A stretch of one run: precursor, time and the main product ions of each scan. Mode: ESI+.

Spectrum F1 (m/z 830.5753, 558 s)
- ++++ over 50%: 830.5740
- +++ 15 to 50%: 334.1646	770.5557
- ++ 4 to 15%: 288.1603	306.1708	335.1674	352.1745	353.1803	771.5612	828.5621
- + up to 4%: 270.1482	316.1532	658.4264	659.4382

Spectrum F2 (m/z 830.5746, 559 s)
- ++++ over 50%: 830.5751
- +++ 15 to 50%: 334.1654
- ++ 4 to 15%: 288.1596	306.1699	316.1577	352.1765	658.4319	710.5276	770.5507	771.5555	828.5524
- + up to 4%: 260.1627	335.1680	353.1769

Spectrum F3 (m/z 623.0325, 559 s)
- ++++ over 50%: 540.0063	623.0332
- +++ 15 to 50%: 393.9714	455.9874	475.9940	477.9908	558.0164
- ++ 4 to 15%: 290.9300	331.9518	351.9578	413.9772	415.9690	457.9802	541.0098

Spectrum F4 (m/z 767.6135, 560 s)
- ++++ over 50%: 308.1506
- +++ 15 to 50%: 210.0778	277.1785	306.1354	309.1519	382.2230	424.2680	480.3310	666.5292
- ++ 4 to 15%: 262.1431	280.1527	350.1967	512.3599	554.4019

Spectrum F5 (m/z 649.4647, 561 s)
- ++++ over 50%: 213.0752	649.4633
- +++ 15 to 50%: 477.3188	537.3348	589.4431	647.4487
- ++ 4 to 15%: 195.0661	214.0791	365.1928	423.1927	535.3178	536.3254	538.3365	590.4472

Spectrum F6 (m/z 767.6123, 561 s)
- ++++ over 50%: 308.1510
- +++ 15 to 50%: 277.1786	309.1535	382.2255	666.5321
- ++ 4 to 15%: 210.0765	244.1322	262.1449	288.1224	290.1380	306.1352	424.2714	554.4034	767.6103

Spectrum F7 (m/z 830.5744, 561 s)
- ++++ over 50%: 830.5735
- +++ 15 to 50%: 334.1639	770.5544
- ++ 4 to 15%: 288.1632	306.1683	335.1628	352.1737	353.1781	593.2745	658.4230	659.4391	771.5549	772.5635	828.5685

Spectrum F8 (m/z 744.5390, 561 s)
- ++++ over 50%: 744.5374
- +++ 15 to 50%: 308.1489	684.5152
- ++ 4 to 15%: 290.1377	305.1728	309.1539	451.3197	460.2668	572.3912	573.3907	632.4124	685.5275	688.5140	742.5248

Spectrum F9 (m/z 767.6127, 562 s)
- ++++ over 50%: 308.1495
- +++ 15 to 50%: 290.1387	309.1536
- ++ 4 to 15%: 234.1499	244.1341	262.1434	280.1541	306.1318	326.1606	382.2233	424.2701	554.4050	666.5294	767.6116

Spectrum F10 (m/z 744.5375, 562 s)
- ++++ over 50%: 744.5394
- +++ 15 to 50%: 308.1485	684.5159
- ++ 4 to 15%: 262.1462	290.1394	305.1722	309.1505	572.3914	632.4103	685.5207	742.5240
- + up to 4%: 216.1383	460.2655	633.4174

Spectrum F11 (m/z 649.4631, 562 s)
- ++++ over 50%: 211.0608	647.4494
- +++ 15 to 50%: 213.0762	363.1770	475.3053	535.3249	587.4272	649.4625
- ++ 4 to 15%: 167.0718	193.0528	304.1624	423.1989	477.3193	589.4409

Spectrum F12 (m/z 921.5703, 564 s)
- ++++ over 50%: 625.2668	643.2758
- +++ 15 to 50%: 591.2635	593.2743	605.2437	606.2453	626.2666	642.2702	644.2797	901.5461	902.5538	919.5546	921.5742
- ++ 4 to 15%: 903.5687

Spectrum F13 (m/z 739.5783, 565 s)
- ++++ over 50%: 308.1496	737.4744
- +++ 15 to 50%: 251.0902	262.1438	280.1550	309.1535	575.4229
- ++ 4 to 15%: 216.1357	244.1342	263.1467	290.1408	306.1328	326.1586	630.3882

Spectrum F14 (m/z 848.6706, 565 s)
- ++++ over 50%: 355.0701	389.2084
- +++ 15 to 50%: 223.0626	285.0050	299.0601	315.2058	345.2175	350.1559	356.0703	359.0279	371.0986	373.0896	519.3467	848.6631

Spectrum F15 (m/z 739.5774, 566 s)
- ++++ over 50%: 308.1480
- +++ 15 to 50%: 234.1499	262.1429	290.1355	575.4280	737.4718
- ++ 4 to 15%: 216.1372	280.1556	306.1350	309.1578	326.1571	391.2682	576.4278	736.5428

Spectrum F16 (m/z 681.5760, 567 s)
- ++++ over 50%: 262.1071	264.1228
- +++ 15 to 50%: 192.1373	220.0953	265.1253	280.1186	282.1339
- ++ 4 to 15%: 190.1217	216.1007	218.1149	225.0753	236.1277	238.1084	263.1074

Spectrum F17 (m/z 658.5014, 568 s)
- ++++ over 50%: 658.5006
- +++ 15 to 50%: 544.3569	546.3749	656.4842
- ++ 4 to 15%: 225.0774	432.2398	433.2401	434.2531	545.3634	547.3794
- + up to 4%: 227.0896	322.1276	435.2556	500.3787

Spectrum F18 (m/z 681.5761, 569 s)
- ++++ over 50%: 264.1219
- +++ 15 to 50%: 190.1226	192.1381	262.1062	282.1333
- ++ 4 to 15%: 168.1043	218.1171	220.0966	234.1136	236.1301	265.1261	280.1157	283.1357
- + up to 4%: 437.3398

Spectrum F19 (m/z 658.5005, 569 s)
- ++++ over 50%: 658.4999
- +++ 15 to 50%: 546.3743
- ++ 4 to 15%: 434.2542	547.3791	656.4885
- + up to 4%: 225.0704	227.0926	322.1255	416.2393	432.2354	435.2565	544.3596	545.3600	548.3823

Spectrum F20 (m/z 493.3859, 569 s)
- ++++ over 50%: 381.2600	493.3875
- +++ 15 to 50%: 269.1355	382.2630
- ++ 4 to 15%: 223.1265	270.1401	381.8049	383.2581
- + up to 4%: 163.1203	163.1564	385.3984	426.7968	454.3795	474.4463

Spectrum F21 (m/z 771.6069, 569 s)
- ++++ over 50%: 382.2210	666.5301	667.5320
- +++ 15 to 50%: 210.0750	228.0867	340.2107	383.2246	400.2324	512.3544	554.4092
- ++ 4 to 15%: 182.0814	270.0955	442.2798	555.4057

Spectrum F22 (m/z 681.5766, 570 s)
- ++++ over 50%: 264.1234
- +++ 15 to 50%: 192.1385	265.1248	282.1344
- ++ 4 to 15%: 163.1109	165.1265	190.1235	193.1411	218.1161	236.1261
- + up to 4%: 225.0754	262.1057	283.1371	423.3570

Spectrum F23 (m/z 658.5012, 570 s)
- ++++ over 50%: 658.4997
- +++ 15 to 50%: 546.3759
- ++ 4 to 15%: 227.0913	434.2498	547.3756
- + up to 4%: 207.0636	225.0801	265.1290	304.1135	322.1234	416.2396	435.2555	548.3883	656.4888

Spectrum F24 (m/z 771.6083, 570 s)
- ++++ over 50%: 382.2226	666.5306
- +++ 15 to 50%: 182.0816	210.0750	228.0873	424.2696	442.2798	554.4062	667.5314
- ++ 4 to 15%: 284.1498	340.2084	383.2262	555.4070	668.5377

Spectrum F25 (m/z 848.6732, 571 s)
- ++++ over 50%: 345.2162
- +++ 15 to 50%: 346.2172	389.2073	519.3407
- ++ 4 to 15%: 303.2036	317.1816	343.1954	390.2063	407.2229	408.2220	463.2737	593.2715	845.6106	848.6689

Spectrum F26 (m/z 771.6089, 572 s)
- ++++ over 50%: 666.5291
- +++ 15 to 50%: 182.0807	200.0908	211.0577	228.0855	396.2689	424.2699	554.4026	667.5398
- ++ 4 to 15%: 276.2672	312.2182	340.2081	358.2240	442.2828

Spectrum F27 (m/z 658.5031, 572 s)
- ++++ over 50%: 656.4808	658.5003
- +++ 15 to 50%: 432.2301	434.2505	544.3604	546.3763
- ++ 4 to 15%: 179.1107	181.0807	195.0619	225.0781	231.1377	241.0744	545.3535	655.4996

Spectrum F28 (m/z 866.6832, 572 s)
- ++++ over 50%: 305.1481	323.1591	435.2846	607.4329	761.6042
- +++ 15 to 50%: 277.1559	306.1549	389.2780	449.3022	453.2932	477.2978	547.4094	565.4202	762.6030

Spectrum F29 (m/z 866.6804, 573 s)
- ++++ over 50%: 305.1497	323.1611	435.2868	547.4095	607.4321
- +++ 15 to 50%: 277.1542	417.2773	436.2892	477.2956	548.4131	565.4197	608.4350	649.4813	761.6050

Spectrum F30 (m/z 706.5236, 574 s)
- ++++ over 50%: 177.0883	265.1781
- +++ 15 to 50%: 193.1185	337.2337	706.5237
- ++ 4 to 15%: 178.0898	266.1791	336.2138	338.2377	353.2634	425.3197	438.2853	550.4080	594.4029

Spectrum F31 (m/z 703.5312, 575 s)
- ++++ over 50%: 177.0883	265.1765
- +++ 15 to 50%: 193.1197	337.2356
- ++ 4 to 15%: 165.0922	178.0896	181.1219	207.1762	266.1802	335.1837	338.2379	425.3197	550.4088	594.4038

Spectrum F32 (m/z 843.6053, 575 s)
- ++++ over 50%: 843.6053
- +++ 15 to 50%: 299.0632
- ++ 4 to 15%: 223.0561	255.1884	257.1515	271.2354	277.1487	285.0140	311.1149	328.1563	359.0243	407.2972	783.5831	784.5900

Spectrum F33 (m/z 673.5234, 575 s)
- ++++ over 50%: 177.0882
- +++ 15 to 50%: 165.0909	193.1198	265.1768	337.2335
- ++ 4 to 15%: 178.0901	181.1226	338.2388	425.3227	497.3823
- + up to 4%: 194.1217

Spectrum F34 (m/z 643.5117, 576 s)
- ++++ over 50%: 177.0880	193.1187
- +++ 15 to 50%: 337.2339
- ++ 4 to 15%: 178.0892	265.1789	338.2372	497.3795
- + up to 4%: 353.2671

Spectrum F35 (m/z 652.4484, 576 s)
- ++++ over 50%: 495.2655
- +++ 15 to 50%: 123.0827	383.1388	439.2013	496.2648	551.3276	607.3936	649.4846	650.4858
- ++ 4 to 15%: 224.1082	261.2191	440.2031	497.2844	552.3281

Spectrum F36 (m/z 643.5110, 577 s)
- ++++ over 50%: 177.0882
- +++ 15 to 50%: 193.1192	337.2336
- ++ 4 to 15%: 178.0902	194.1215	338.2364	497.3801
- + up to 4%: 179.1026	353.2646	498.3835

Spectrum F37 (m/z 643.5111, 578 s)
- ++++ over 50%: 177.0879	193.1194
- +++ 15 to 50%: 337.2336
- ++ 4 to 15%: 178.0904	194.1203	338.2321	497.3817
- + up to 4%: 209.1509	498.3792

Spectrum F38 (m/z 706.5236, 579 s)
- ++++ over 50%: 706.5241
- +++ 15 to 50%: 362.1975	437.3377	594.3990
- ++ 4 to 15%: 128.0327	189.1648	201.1291	203.1377	288.1220	397.3490	438.2845	482.2818	595.3920	604.4586

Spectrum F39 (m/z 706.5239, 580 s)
- ++++ over 50%: 706.5239
- +++ 15 to 50%: 260.1238	423.3631	437.3435	594.3998
- ++ 4 to 15%: 216.1399	316.1901	336.2184	390.2035	408.1974	418.2484	548.3924	550.4091	595.3958

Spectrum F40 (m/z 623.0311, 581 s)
- ++++ over 50%: 540.0044	623.0279
- +++ 15 to 50%: 351.9566	393.9709	415.9736	455.9904	475.9874	477.9899	558.0126
- ++ 4 to 15%: 163.1162	311.9444	331.9517	413.9771	457.9786

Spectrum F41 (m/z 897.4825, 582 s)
- ++++ over 50%: 563.2271	619.2900
- +++ 15 to 50%: 163.1147	380.1629	415.1706	564.2278	620.2935	675.3501	676.3516
- ++ 4 to 15%: 149.0570	205.1170	323.1844	362.1592	471.2284

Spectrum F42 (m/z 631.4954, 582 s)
- ++++ over 50%: 474.3119	530.3744
- +++ 15 to 50%: 418.2492	475.3153	531.3798	586.4365
- ++ 4 to 15%: 419.2518	587.4404
- + up to 4%: 362.1881	476.3170

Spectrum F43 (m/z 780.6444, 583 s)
- ++++ over 50%: 391.2582
- +++ 15 to 50%: 279.1347	392.2589	409.2695	521.3956	522.3997	735.5858
- ++ 4 to 15%: 251.1367	297.1453	363.2624	410.2767	623.4675	651.5248	736.5852

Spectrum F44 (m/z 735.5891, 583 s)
- ++++ over 50%: 391.2584
- +++ 15 to 50%: 163.1115	251.1375	279.1389	297.1447	392.2575	409.2672	411.3621	521.3977	651.5336
- ++ 4 to 15%: 363.2636	522.3996	652.5276	735.5898

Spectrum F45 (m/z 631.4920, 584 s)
- ++++ over 50%: 474.3121	530.3732
- +++ 15 to 50%: 418.2505	459.3232	475.3139	531.3755	586.4363
- ++ 4 to 15%: 419.2524	460.3280	476.3254	587.4371

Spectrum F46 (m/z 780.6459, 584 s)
- ++++ over 50%: 391.2578	521.3950
- +++ 15 to 50%: 251.1399	279.1332	297.1507	392.2591	409.2717	522.3898	719.5377	735.5793	777.5493	778.5551
- ++ 4 to 15%: 285.0939	736.5947

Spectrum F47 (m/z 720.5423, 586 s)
- ++++ over 50%: 720.5359
- +++ 15 to 50%: 452.3030	564.4229	608.4149
- ++ 4 to 15%: 234.1499	278.1370	324.1407	346.2693	392.2760	418.2542	436.2707	453.2996	548.3918	609.4194

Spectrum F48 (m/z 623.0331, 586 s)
- ++++ over 50%: 540.0058	623.0327
- +++ 15 to 50%: 393.9670	455.9876	475.9933	477.9886	558.0145
- ++ 4 to 15%: 287.9458	289.9442	331.9558	351.9596	413.9799	415.9736	541.0057

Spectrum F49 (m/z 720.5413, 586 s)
- ++++ over 50%: 496.2898	608.4186	720.5406
- +++ 15 to 50%: 278.1373	324.1447	452.3015	548.3935	609.4200
- ++ 4 to 15%: 234.1507	260.1309	436.2710	437.2696	453.3020	610.4246

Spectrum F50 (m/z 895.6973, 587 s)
- ++++ over 50%: 362.1577	380.1686
- +++ 15 to 50%: 344.1526	363.1594	381.1713	436.2310
- ++ 4 to 15%: 290.1689	316.1598	318.1728	334.1584	360.1384	434.2195	893.6787	895.6949

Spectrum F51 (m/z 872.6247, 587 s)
- ++++ over 50%: 872.6229
- ++ 4 to 15%: 316.1464	362.1597	380.1661	503.2419	533.2528	592.2628	593.2708	700.4686	761.5182	812.5995	813.6138	814.6035	870.6104

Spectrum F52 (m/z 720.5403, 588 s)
- ++++ over 50%: 496.2886	608.4141	720.5389
- +++ 15 to 50%: 278.1373	324.1432	436.2715	609.4139
- ++ 4 to 15%: 234.1450	260.1261	325.1481	384.1687	390.2663	497.3005	548.3925

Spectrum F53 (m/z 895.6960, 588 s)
- ++++ over 50%: 362.1586	380.1708
- +++ 15 to 50%: 316.1528	363.1634	436.2319	895.7012
- ++ 4 to 15%: 272.1719	334.1631	344.1493	360.1458	378.1602	381.1729	382.1757	566.3676

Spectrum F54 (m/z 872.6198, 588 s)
- ++++ over 50%: 872.6253
- +++ 15 to 50%: 593.2743	870.6025
- ++ 4 to 15%: 245.2260	323.1134	362.1648	363.1619	380.1734	533.2566	592.2662	594.2860	760.4908	812.6024	813.6113

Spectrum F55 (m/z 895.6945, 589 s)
- ++++ over 50%: 362.1600	380.1691
- +++ 15 to 50%: 290.1764	334.1642	360.1439	363.1651	381.1764	436.2319
- ++ 4 to 15%: 288.1596	316.1564	323.1164	344.1482	378.1582	895.7017

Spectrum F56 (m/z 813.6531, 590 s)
- ++++ over 50%: 350.1949	368.2057	424.2685	480.3321	554.4041
- +++ 15 to 50%: 210.0754	238.0692	256.0835	425.2722	442.2799	481.3293	508.3986	526.4076	610.4628

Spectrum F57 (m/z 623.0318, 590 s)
- ++++ over 50%: 540.0053	623.0287
- +++ 15 to 50%: 363.3259	393.9711	405.3713	406.3757	413.9769	455.9962	475.9928	477.9879	558.0171
- ++ 4 to 15%: 415.9770	433.3667	541.0035

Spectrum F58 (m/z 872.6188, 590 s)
- ++++ over 50%: 872.6213
- +++ 15 to 50%: 323.1099
- ++ 4 to 15%: 109.0644	165.0938	324.1140	325.1266	362.1560	380.1730	533.2549	592.2722	593.2690	703.5264	812.5927	870.6034

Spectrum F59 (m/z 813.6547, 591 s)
- ++++ over 50%: 350.1957	424.2687	480.3318	554.4045
- +++ 15 to 50%: 210.0767	238.0723	294.1342	312.1430	368.2090	396.2724	425.2752	442.2810	481.3351	555.4066

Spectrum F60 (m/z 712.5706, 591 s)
- ++++ over 50%: 239.0536
- +++ 15 to 50%: 313.1257
- ++ 4 to 15%: 135.1181	149.0583	177.0535	195.0654	221.0433	240.0596	257.0645	258.0694	295.1111	423.3629	453.3372	454.3373

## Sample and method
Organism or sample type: Atta texana
Instrument: maXis
Extract: dichloromethane-methanol (2:1)
Setting: fungus garden layer D
Material: fungus garden
Method: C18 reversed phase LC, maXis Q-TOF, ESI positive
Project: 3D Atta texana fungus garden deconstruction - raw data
